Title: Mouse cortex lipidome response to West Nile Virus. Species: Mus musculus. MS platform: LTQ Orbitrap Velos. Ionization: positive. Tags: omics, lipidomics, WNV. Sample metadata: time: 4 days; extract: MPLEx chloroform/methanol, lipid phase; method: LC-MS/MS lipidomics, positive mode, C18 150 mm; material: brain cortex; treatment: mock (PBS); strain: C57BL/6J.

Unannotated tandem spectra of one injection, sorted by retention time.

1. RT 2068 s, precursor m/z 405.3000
170.0957: 19
198.2206: 6
206.0724: 7
207.0755: 7
208.0692: 55
264.2677: 15
321.2157: 17
322.2095: 100
387.2626: 18
388.2565: 98

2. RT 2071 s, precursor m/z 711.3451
309.2783: 6
587.4821: 8
590.8149: 8
612.7512: 13
613.7106: 12
626.0918: 10
651.2825: 6
653.3885: 100
666.1779: 42
693.6105: 11

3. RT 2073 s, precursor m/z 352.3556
170.1096: 31
184.1340: 58
198.2481: 32
254.3187: 100
268.2485: 43
296.2900: 29
310.2895: 32
316.3215: 29
334.2968: 87
335.3576: 83

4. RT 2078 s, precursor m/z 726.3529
343.3487: 5
605.6515: 17
606.6346: 6
627.5421: 100
628.5471: 77
641.3453: 6
653.3979: 13
707.6221: 7
708.4382: 5
709.5608: 11

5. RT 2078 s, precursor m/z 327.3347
98.9839: 100
153.0695: 26
164.9193: 38
233.0357: 44
251.0454: 23

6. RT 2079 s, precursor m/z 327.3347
133.0686: 6
175.0243: 8
250.9759: 100
253.2269: 6
263.2913: 4
267.1873: 10
268.7505: 4
281.2533: 15
291.3343: 4
309.1947: 16

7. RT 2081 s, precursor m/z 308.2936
123.0969: 8
245.9998: 9
251.0282: 11
264.1184: 20
266.1143: 15
267.0589: 12
273.3235: 22
281.1260: 10
290.2081: 79
291.2745: 100

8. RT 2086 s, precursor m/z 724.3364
539.5603: 9
604.6597: 15
625.5760: 100
626.5311: 44
639.0896: 14
664.6448: 7
666.3767: 7
705.7406: 15
706.5559: 15
707.6226: 8

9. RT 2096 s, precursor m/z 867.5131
293.2329: 8
311.3179: 10
385.2228: 100
387.2956: 7
483.3210: 18
695.5261: 24
713.5797: 13
769.5912: 16
782.7936: 10
849.5181: 68

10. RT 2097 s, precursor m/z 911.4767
124.9370: 2
142.9475: 1
176.9916: 3
198.9734: 1
373.2103: 3
509.2024: 35
527.2122: 23
561.2573: 2
583.2385: 3
911.4769: 100

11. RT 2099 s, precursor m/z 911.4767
509.2392: 100
510.2337: 15
527.2252: 4

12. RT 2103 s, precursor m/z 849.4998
311.3600: 24
385.2563: 100
465.2890: 34
621.4933: 11
769.3634: 8
775.4865: 13
791.5272: 15
817.8167: 10
821.3701: 10
831.5577: 26

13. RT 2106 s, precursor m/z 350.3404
86.0543: 100
233.9601: 6
249.2083: 6
254.2638: 7
263.1548: 6
305.2329: 8
306.0539: 6
315.3637: 15
332.2749: 18
333.3588: 46

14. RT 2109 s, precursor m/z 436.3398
98.9839: 100
149.0227: 34
154.1218: 27
155.1254: 13
155.8222: 7
155.8970: 7
171.1487: 25
172.1524: 11
210.9491: 15
212.9476: 7

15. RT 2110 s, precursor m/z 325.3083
95.0853: 14
97.1009: 10
103.0753: 3
109.1009: 11
111.1166: 4
123.1164: 8
137.1320: 4
253.2517: 17
271.2622: 98
325.3064: 100

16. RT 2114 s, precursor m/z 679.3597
383.3260: 17
517.1668: 16
593.9557: 19
619.1202: 38
619.7416: 19
620.4472: 26
642.5154: 19
660.4636: 18
661.5760: 100
662.5044: 98

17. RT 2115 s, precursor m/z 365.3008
249.1806: 9
253.2139: 9
305.1894: 11
307.1347: 10
319.2548: 10
320.2105: 9
329.1844: 13
330.3635: 9
347.2079: 100
348.2382: 29

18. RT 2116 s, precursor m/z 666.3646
215.1423: 3
223.0512: 5
271.2050: 8
279.1137: 9
335.1760: 11
433.1527: 6
453.1213: 9
509.1844: 40
565.2463: 14
621.3091: 100

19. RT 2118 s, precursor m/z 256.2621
114.0858: 12
137.0828: 26
158.1238: 15
191.1625: 14
193.0080: 17
213.1288: 12
214.2615: 14
220.2287: 42
238.1214: 100
239.2150: 71

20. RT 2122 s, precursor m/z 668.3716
272.2082: 3
280.1172: 4
336.1799: 5
454.1263: 4
455.1285: 4
510.1865: 16
511.1896: 23
567.2518: 10
622.3122: 12
623.3141: 100

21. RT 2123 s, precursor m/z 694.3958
353.2592: 94
437.2313: 54
505.1081: 91
551.8933: 58
579.8203: 47
584.5677: 41
609.2762: 66
637.4025: 100
638.3750: 73
677.2155: 64

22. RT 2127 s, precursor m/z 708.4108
452.4914: 26
587.5232: 44
588.1637: 62
608.4653: 18
609.6624: 17
621.1799: 80
622.7974: 26
629.6374: 41
652.2924: 100
690.5948: 51

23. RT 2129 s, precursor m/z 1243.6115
271.2388: 23
336.2688: 4
337.1669: 4
454.3644: 6
565.2643: 7
621.3595: 100
622.3228: 100
623.3518: 63
917.4905: 13
1202.0079: 10

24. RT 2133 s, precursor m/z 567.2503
272.2579: 6
273.2608: 5
335.2763: 6
336.2070: 7
337.3248: 8
378.0707: 7
379.1929: 6
455.1983: 5
510.3175: 20
511.2344: 100

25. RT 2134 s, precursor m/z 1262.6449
510.3876: 10
693.4457: 53
847.9021: 18
920.3389: 49
951.5736: 100
952.2408: 15
952.9030: 39
1102.1727: 13
1132.2446: 5
1177.3667: 28

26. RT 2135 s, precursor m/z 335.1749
192.9927: 8
205.1048: 5
213.1950: 5
215.0993: 6
222.9724: 23
243.1642: 40
271.1301: 33
277.1383: 15
279.0548: 100
281.1154: 6

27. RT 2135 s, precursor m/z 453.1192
143.0852: 3
159.0802: 5
175.0152: 5
205.0409: 2
223.0515: 100
241.0619: 30
279.1141: 14
297.1245: 6
397.0592: 59
453.1215: 95

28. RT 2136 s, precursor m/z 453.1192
222.9639: 25
241.0050: 3
279.0367: 7
397.0104: 100
397.9036: 3

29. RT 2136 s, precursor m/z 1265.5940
533.1868: 4
635.0367: 3
643.3166: 70
644.2996: 100
645.4307: 71
881.6642: 4
1256.4049: 6

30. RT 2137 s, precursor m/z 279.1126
197.0107: 6
198.0908: 8
199.1697: 12
205.0388: 11
215.0207: 12
215.8261: 5
223.0610: 100
261.2013: 19
271.1828: 8
